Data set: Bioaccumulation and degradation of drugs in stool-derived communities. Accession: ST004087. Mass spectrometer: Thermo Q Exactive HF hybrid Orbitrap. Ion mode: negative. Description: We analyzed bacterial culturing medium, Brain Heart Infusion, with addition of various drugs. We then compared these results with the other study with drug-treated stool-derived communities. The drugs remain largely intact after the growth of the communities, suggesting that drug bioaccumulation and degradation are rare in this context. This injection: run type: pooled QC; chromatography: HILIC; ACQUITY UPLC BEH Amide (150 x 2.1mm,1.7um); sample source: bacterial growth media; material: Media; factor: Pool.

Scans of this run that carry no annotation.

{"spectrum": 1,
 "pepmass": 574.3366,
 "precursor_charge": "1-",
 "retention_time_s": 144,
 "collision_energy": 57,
 "mz": [57.553,77.145,134.276,251.631,297.205,574.338],
 "RelativeIntensity": [309,299,311,318,338,1000]}

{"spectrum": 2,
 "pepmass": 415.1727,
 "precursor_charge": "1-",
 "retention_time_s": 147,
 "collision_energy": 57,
 "mz": [87.056,93.088,168.903,200.860,235.108],
 "RelativeIntensity": [346,292,367,292,1000]}

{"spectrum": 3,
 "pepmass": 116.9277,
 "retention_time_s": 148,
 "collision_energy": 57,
 "mz": [73.029,99.925,100.925,116.928],
 "RelativeIntensity": [59,678,17,1000]}

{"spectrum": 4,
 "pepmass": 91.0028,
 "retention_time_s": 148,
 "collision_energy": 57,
 "mz": [50.706,58.275],
 "RelativeIntensity": [974,1000]}

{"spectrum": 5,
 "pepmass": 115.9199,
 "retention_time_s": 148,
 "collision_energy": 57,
 "mz": [57.152,87.508,99.925,104.944,115.920],
 "RelativeIntensity": [25,27,836,28,1000]}

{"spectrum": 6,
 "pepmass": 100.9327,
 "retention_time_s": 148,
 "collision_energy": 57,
 "mz": [99.904,99.925,100.933],
 "RelativeIntensity": [25,1000,128]}

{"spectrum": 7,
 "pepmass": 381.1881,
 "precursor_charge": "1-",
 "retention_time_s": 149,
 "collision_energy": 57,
 "mz": [62.909,157.134,201.124,360.248],
 "RelativeIntensity": [135,158,1000,135]}

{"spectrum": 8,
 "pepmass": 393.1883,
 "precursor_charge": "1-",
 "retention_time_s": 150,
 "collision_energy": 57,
 "mz": [53.190,57.483,65.668,134.793,154.739,183.036,244.005],
 "RelativeIntensity": [717,810,710,870,1000,919,754]}

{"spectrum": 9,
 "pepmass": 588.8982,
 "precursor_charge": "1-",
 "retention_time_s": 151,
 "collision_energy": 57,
 "mz": [51.187,66.053,108.512,112.985,248.960,265.483,353.603],
 "RelativeIntensity": [205,247,261,1000,677,270,270]}

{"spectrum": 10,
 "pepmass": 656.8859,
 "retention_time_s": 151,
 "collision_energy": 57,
 "mz": [66.028,112.985,193.046,605.909],
 "RelativeIntensity": [676,680,598,1000]}

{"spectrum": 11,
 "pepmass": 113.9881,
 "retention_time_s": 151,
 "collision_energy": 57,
 "mz": [64.949,97.930,100.065],
 "RelativeIntensity": [262,1000,279]}

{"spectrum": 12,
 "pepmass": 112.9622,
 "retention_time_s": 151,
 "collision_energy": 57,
 "mz": [50.318,50.972,52.544,67.579,68.995,94.304],
 "RelativeIntensity": [493,519,455,489,1000,505]}

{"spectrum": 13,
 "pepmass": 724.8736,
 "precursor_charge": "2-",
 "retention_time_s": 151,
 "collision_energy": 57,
 "mz": [101.962,112.985,117.797,143.462,148.637,177.958,247.808,316.948,361.284,894.654],
 "RelativeIntensity": [207,1000,289,216,238,268,257,787,230,330]}

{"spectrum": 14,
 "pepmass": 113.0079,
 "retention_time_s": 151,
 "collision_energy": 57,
 "mz": [68.995,84.990,85.028],
 "RelativeIntensity": [1000,404,66]}

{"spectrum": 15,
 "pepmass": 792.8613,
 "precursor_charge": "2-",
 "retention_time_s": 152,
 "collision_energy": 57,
 "mz": [112.985,248.960,316.947,326.791,378.068,919.354,1020.121],
 "RelativeIntensity": [1000,351,325,274,316,353,350]}

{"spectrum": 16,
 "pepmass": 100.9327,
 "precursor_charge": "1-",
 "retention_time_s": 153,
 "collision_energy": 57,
 "mz": [99.925,99.945,100.933],
 "RelativeIntensity": [1000,14,160]}

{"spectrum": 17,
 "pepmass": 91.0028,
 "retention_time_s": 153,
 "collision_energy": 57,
 "mz": [53.631,54.337,62.334,62.669,63.208,76.617],
 "RelativeIntensity": [869,1000,797,828,869,770]}

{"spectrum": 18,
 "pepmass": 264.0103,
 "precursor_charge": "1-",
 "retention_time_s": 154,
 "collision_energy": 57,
 "mz": [51.958,128.035,196.022,258.783],
 "RelativeIntensity": [68,1000,554,56]}

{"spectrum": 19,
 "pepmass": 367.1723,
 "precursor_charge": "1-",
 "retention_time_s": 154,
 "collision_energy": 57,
 "mz": [74.024,143.118,187.108,238.160],
 "RelativeIntensity": [73,107,1000,55]}

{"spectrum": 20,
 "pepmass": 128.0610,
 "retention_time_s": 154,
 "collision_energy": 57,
 "mz": [68.936,82.029],
 "RelativeIntensity": [492,1000]}

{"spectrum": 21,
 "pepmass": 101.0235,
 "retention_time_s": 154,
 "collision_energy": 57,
 "mz": [55.018],
 "RelativeIntensity": [1000]}

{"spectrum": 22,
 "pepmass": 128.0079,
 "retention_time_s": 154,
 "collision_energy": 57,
 "mz": [82.029,84.045],
 "RelativeIntensity": [1000,231]}

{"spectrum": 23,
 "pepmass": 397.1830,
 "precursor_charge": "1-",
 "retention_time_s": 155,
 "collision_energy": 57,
 "mz": [157.893,217.120,241.137,308.109,335.083],
 "RelativeIntensity": [524,1000,566,631,567]}

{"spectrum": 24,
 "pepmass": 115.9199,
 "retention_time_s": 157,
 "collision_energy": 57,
 "mz": [70.747,99.925,101.801,115.920],
 "RelativeIntensity": [23,730,23,1000]}

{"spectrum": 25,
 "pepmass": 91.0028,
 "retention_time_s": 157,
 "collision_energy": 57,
 "mz": [58.972,59.070,71.404,79.985,83.411],
 "RelativeIntensity": [909,808,892,1000,905]}

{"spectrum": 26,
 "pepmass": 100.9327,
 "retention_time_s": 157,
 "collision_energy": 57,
 "mz": [55.943,84.012,100.933],
 "RelativeIntensity": [172,207,1000]}

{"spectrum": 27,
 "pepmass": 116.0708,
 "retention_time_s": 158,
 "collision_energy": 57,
 "mz": [99.925,116.071],
 "RelativeIntensity": [1000,554]}

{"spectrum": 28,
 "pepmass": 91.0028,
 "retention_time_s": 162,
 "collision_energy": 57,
 "mz": [63.967,65.636],
 "RelativeIntensity": [887,1000]}

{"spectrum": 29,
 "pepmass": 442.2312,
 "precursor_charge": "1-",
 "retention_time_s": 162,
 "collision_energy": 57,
 "mz": [69.897,106.978,127.015,180.113,224.106,311.747,406.443,442.230],
 "RelativeIntensity": [104,101,113,353,110,127,116,1000]}

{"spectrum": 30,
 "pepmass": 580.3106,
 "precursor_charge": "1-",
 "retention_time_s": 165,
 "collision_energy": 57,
 "mz": [127.050,127.531,198.340,206.753,267.757,302.552,580.310],
 "RelativeIntensity": [313,214,198,240,223,299,1000]}

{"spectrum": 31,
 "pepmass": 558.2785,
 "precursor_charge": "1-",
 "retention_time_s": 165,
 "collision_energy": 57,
 "mz": [54.006,73.040,99.953,171.078,198.082,438.346,510.123,514.251,558.280],
 "RelativeIntensity": [139,125,136,191,134,143,172,281,1000]}

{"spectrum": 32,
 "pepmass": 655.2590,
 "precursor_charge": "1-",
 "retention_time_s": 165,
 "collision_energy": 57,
 "mz": [196.208,487.272,655.258],
 "RelativeIntensity": [220,198,1000]}

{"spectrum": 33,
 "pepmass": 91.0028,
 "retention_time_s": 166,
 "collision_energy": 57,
 "mz": [53.004,53.998,55.919,57.889,66.995,67.907,69.961,75.954,83.054,83.868],
 "RelativeIntensity": [716,782,800,810,726,739,1000,855,831,849]}

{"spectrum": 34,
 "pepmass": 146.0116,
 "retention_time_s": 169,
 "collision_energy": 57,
 "mz": [102.034,102.055,128.034],
 "RelativeIntensity": [22,1000,397]}

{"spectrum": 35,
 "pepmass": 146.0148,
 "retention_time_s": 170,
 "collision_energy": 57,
 "mz": [102.055,128.034,136.042],
 "RelativeIntensity": [1000,447,31]}

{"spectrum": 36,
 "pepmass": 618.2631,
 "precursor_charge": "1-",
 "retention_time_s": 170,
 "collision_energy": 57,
 "mz": [128.008,162.206,517.987,545.989],
 "RelativeIntensity": [917,725,882,1000]}

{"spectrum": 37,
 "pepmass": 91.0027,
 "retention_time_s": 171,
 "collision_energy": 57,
 "mz": [55.551,59.206,60.500,61.004,71.226,73.785,80.247,84.883],
 "RelativeIntensity": [785,1000,926,993,972,807,803,920]}

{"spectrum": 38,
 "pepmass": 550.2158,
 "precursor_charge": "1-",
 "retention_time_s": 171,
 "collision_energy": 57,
 "mz": [67.370,89.076,181.723,280.952,550.216],
 "RelativeIntensity": [407,504,460,412,1000]}

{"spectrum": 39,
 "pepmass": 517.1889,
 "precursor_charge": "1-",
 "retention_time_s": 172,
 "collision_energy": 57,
 "mz": [104.946,131.045,157.105,175.072,192.886,289.104,402.842],
 "RelativeIntensity": [200,381,164,1000,169,197,171]}

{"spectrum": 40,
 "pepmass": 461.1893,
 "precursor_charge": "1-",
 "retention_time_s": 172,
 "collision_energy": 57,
 "mz": [93.933,164.097,165.923,443.179,461.188],
 "RelativeIntensity": [343,375,403,1000,833]}

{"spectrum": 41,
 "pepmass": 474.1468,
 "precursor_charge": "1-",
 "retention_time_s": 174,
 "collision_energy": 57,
 "mz": [71.897,88.040,132.030,279.878],
 "RelativeIntensity": [92,157,1000,95]}

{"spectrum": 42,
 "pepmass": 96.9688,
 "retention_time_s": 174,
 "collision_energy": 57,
 "mz": [78.958,96.969],
 "RelativeIntensity": [1000,116]}

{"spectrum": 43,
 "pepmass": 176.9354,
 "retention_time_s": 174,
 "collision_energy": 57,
 "mz": [78.958,158.925,176.935],
 "RelativeIntensity": [1000,158,150]}

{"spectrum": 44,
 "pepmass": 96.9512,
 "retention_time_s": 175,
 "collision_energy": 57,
 "mz": [78.958],
 "RelativeIntensity": [1000]}

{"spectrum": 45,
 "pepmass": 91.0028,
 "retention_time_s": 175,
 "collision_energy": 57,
 "mz": [59.635,68.151,73.620],
 "RelativeIntensity": [932,949,1000]}

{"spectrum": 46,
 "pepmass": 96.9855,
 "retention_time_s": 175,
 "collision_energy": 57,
 "mz": [78.958],
 "RelativeIntensity": [1000]}

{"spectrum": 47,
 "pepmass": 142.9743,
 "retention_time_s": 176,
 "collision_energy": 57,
 "mz": [67.894,70.036,70.947,74.911,78.050,88.062,99.135,106.005,114.974,141.037],
 "RelativeIntensity": [1000,868,911,976,920,899,905,886,846,997]}

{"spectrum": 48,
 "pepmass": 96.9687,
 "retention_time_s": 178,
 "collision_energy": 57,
 "mz": [78.958,96.969],
 "RelativeIntensity": [1000,114]}

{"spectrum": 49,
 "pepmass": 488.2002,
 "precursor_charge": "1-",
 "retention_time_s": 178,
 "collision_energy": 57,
 "mz": [139.087,204.757,393.290,470.188,488.199],
 "RelativeIntensity": [116,121,118,154,1000]}

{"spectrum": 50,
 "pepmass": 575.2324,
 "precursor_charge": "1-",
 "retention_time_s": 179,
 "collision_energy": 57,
 "mz": [64.083,150.096,201.184,262.731,575.230],
 "RelativeIntensity": [471,484,532,600,1000]}

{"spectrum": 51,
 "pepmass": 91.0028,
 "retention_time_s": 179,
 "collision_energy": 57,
 "mz": [50.502,53.041,71.508],
 "RelativeIntensity": [1000,918,977]}

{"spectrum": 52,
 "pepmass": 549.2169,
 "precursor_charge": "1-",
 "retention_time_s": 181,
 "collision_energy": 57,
 "mz": [86.113,122.854,212.247,549.212],
 "RelativeIntensity": [251,264,300,1000]}

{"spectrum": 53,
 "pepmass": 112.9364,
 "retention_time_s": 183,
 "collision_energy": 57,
 "mz": [63.961,68.995,79.956,112.936],
 "RelativeIntensity": [17,973,376,1000]}

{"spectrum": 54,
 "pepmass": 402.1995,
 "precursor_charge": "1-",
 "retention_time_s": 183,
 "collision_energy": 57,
 "mz": [65.968,88.995,92.033,97.891,128.035,402.200],
 "RelativeIntensity": [320,248,273,267,413,1000]}

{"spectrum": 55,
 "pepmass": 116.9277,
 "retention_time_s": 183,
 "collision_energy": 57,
 "mz": [73.028,74.039,92.013,99.925,116.928],
 "RelativeIntensity": [75,37,41,727,1000]}

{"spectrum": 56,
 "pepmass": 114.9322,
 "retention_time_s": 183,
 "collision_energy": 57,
 "mz": [79.956,81.952,110.104,114.932],
 "RelativeIntensity": [207,208,39,1000]}

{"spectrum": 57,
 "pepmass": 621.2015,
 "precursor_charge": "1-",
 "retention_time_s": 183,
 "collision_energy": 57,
 "mz": [50.020,446.288,508.386,607.469],
 "RelativeIntensity": [898,914,903,1000]}

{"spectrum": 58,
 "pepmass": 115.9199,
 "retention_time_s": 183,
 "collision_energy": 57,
 "mz": [99.925,104.943,115.920],
 "RelativeIntensity": [766,128,1000]}

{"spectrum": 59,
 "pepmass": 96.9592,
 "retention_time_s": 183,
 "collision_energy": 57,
 "mz": [78.958,79.956,96.959],
 "RelativeIntensity": [486,224,1000]}

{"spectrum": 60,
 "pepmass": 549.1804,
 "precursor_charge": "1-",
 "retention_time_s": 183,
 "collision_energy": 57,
 "mz": [71.046,111.367,134.785,167.152,411.835],
 "RelativeIntensity": [965,865,995,815,1000]}

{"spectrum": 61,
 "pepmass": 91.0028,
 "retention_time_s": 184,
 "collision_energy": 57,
 "mz": [65.417],
 "RelativeIntensity": [1000]}

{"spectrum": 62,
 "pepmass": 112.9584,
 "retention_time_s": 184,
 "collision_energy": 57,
 "mz": [55.038,63.961,68.995,79.956,89.886,112.960],
 "RelativeIntensity": [16,26,183,1000,17,35]}

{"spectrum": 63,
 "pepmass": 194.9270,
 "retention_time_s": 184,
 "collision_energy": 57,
 "mz": [79.956,96.959,194.928],
 "RelativeIntensity": [62,1000,11]}

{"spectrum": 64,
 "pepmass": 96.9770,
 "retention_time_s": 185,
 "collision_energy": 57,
 "mz": [78.958,79.956],
 "RelativeIntensity": [156,1000]}

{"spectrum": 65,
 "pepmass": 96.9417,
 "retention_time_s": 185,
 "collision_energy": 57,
 "mz": [78.958,79.956],
 "RelativeIntensity": [186,1000]}

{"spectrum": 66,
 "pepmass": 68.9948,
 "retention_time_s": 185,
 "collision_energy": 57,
 "mz": [54.487,68.995],
 "RelativeIntensity": [80,1000]}

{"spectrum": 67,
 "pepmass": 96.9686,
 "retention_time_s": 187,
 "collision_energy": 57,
 "mz": [78.958,79.956],
 "RelativeIntensity": [1000,597]}

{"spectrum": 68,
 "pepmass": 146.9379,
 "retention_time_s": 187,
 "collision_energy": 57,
 "mz": [51.074,87.008,87.925,102.948],
 "RelativeIntensity": [385,472,513,1000]}

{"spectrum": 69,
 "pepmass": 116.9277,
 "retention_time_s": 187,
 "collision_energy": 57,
 "mz": [73.029,99.925,104.141,112.101,116.928],
 "RelativeIntensity": [58,585,39,43,1000]}

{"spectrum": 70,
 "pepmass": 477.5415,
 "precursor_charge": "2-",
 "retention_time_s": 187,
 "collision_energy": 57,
 "mz": [78.958,86.852,88.307,93.609,108.481,111.019,112.271,359.468,733.723,765.686],
 "RelativeIntensity": [1000,643,611,578,576,843,559,664,678,591]}

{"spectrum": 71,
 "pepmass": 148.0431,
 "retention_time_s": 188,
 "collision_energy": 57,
 "mz": [57.330,68.736,69.976,73.815,84.960,95.496,99.480,112.748,145.720],
 "RelativeIntensity": [751,887,874,883,796,1000,870,879,941]}

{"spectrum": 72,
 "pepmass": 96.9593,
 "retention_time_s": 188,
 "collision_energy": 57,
 "mz": [65.393,78.958,79.956,96.959],
 "RelativeIntensity": [12,1000,209,971]}

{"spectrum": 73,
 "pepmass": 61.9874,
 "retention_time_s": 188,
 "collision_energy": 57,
 "mz": [61.987],
 "RelativeIntensity": [1000]}

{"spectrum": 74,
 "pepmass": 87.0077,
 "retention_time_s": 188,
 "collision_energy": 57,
 "mz": [74.146],
 "RelativeIntensity": [1000]}

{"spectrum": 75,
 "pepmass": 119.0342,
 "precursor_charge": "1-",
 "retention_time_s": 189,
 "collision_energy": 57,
 "mz": [84.044,85.993,89.956],
 "RelativeIntensity": [1000,851,934]}

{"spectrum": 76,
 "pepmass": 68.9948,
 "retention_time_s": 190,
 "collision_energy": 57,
 "mz": [60.972,66.011,68.995],
 "RelativeIntensity": [57,60,1000]}

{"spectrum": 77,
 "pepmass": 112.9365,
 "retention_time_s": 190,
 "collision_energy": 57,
 "mz": [68.995,75.892,84.012,112.937],
 "RelativeIntensity": [1000,11,11,45]}

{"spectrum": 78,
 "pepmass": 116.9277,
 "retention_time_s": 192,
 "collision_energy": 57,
 "mz": [57.037,73.028,99.925,116.928],
 "RelativeIntensity": [36,57,770,1000]}

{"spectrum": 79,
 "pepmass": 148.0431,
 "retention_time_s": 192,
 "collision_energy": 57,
 "mz": [52.349,62.714,72.395,80.248,88.210],
 "RelativeIntensity": [892,895,816,1000,890]}

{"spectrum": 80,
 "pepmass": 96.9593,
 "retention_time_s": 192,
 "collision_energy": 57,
 "mz": [78.958,78.985,79.956,96.959],
 "RelativeIntensity": [1000,12,42,226]}

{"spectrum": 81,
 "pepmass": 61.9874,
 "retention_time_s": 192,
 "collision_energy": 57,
 "mz": [59.135,61.987],
 "RelativeIntensity": [33,1000]}

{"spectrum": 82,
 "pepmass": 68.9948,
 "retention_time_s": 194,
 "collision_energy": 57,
 "mz": [66.237,68.995],
 "RelativeIntensity": [57,1000]}

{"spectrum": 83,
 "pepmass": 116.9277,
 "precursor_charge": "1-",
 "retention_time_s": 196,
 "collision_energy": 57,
 "mz": [56.896,73.029,99.925,116.928],
 "RelativeIntensity": [29,83,726,1000]}

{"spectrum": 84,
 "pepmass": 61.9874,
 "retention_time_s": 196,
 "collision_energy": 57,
 "mz": [52.812,54.211,61.987],
 "RelativeIntensity": [26,29,1000]}

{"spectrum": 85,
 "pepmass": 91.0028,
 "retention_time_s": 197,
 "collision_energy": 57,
 "mz": [54.831,73.632,85.700,86.578],
 "RelativeIntensity": [967,931,1000,993]}

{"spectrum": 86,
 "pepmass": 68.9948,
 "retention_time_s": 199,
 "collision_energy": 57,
 "mz": [60.345,68.995],
 "RelativeIntensity": [56,1000]}

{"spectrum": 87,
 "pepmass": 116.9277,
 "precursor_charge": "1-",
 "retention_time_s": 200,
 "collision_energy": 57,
 "mz": [59.378,62.585,65.473,73.028,99.925,116.928],
 "RelativeIntensity": [23,27,23,77,696,1000]}

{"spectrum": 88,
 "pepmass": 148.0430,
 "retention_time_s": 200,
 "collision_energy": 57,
 "mz": [55.483,70.106,100.783,113.703],
 "RelativeIntensity": [761,1000,837,825]}

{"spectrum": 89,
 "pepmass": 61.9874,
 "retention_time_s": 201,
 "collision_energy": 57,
 "mz": [55.954,61.987],
 "RelativeIntensity": [23,1000]}

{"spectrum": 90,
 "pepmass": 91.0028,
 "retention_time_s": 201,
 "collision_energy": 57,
 "mz": [51.365,51.702,71.021,71.664,77.092,83.111],
 "RelativeIntensity": [1000,778,797,838,849,814]}

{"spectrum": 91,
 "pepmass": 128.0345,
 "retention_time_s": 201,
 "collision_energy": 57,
 "mz": [128.035],
 "RelativeIntensity": [1000]}

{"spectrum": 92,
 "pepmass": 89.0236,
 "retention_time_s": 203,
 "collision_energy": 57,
 "mz": [58.690,60.197,60.808,72.441,89.023],
 "RelativeIntensity": [329,293,279,283,1000]}

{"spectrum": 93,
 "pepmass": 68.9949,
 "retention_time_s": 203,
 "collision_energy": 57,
 "mz": [61.860,68.995],
 "RelativeIntensity": [45,1000]}

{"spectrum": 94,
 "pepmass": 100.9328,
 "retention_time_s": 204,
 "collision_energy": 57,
 "mz": [99.925],
 "RelativeIntensity": [1000]}

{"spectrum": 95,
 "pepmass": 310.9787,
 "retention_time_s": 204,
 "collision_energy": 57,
 "mz": [806.596,932.750,1174.800,1199.794,3061.700],
 "RelativeIntensity": [749,748,770,713,1000]}

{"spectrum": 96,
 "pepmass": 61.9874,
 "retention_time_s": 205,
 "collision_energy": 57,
 "mz": [53.361,61.987],
 "RelativeIntensity": [25,1000]}

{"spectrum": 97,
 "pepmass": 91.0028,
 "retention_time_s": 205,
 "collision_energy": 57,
 "mz": [53.169,55.307,73.090,76.254,82.441],
 "RelativeIntensity": [839,900,870,1000,966]}

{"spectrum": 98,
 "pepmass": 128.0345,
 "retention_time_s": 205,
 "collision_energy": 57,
 "mz": [54.216,67.156,107.899,128.035],
 "RelativeIntensity": [132,142,131,1000]}

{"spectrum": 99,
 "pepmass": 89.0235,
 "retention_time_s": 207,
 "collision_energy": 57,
 "mz": [51.559,60.035,70.141,86.211,89.023],
 "RelativeIntensity": [198,208,208,196,1000]}

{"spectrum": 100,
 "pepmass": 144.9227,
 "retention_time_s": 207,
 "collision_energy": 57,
 "mz": [53.421,108.889,115.920,138.418,141.973],
 "RelativeIntensity": [786,748,1000,792,743]}
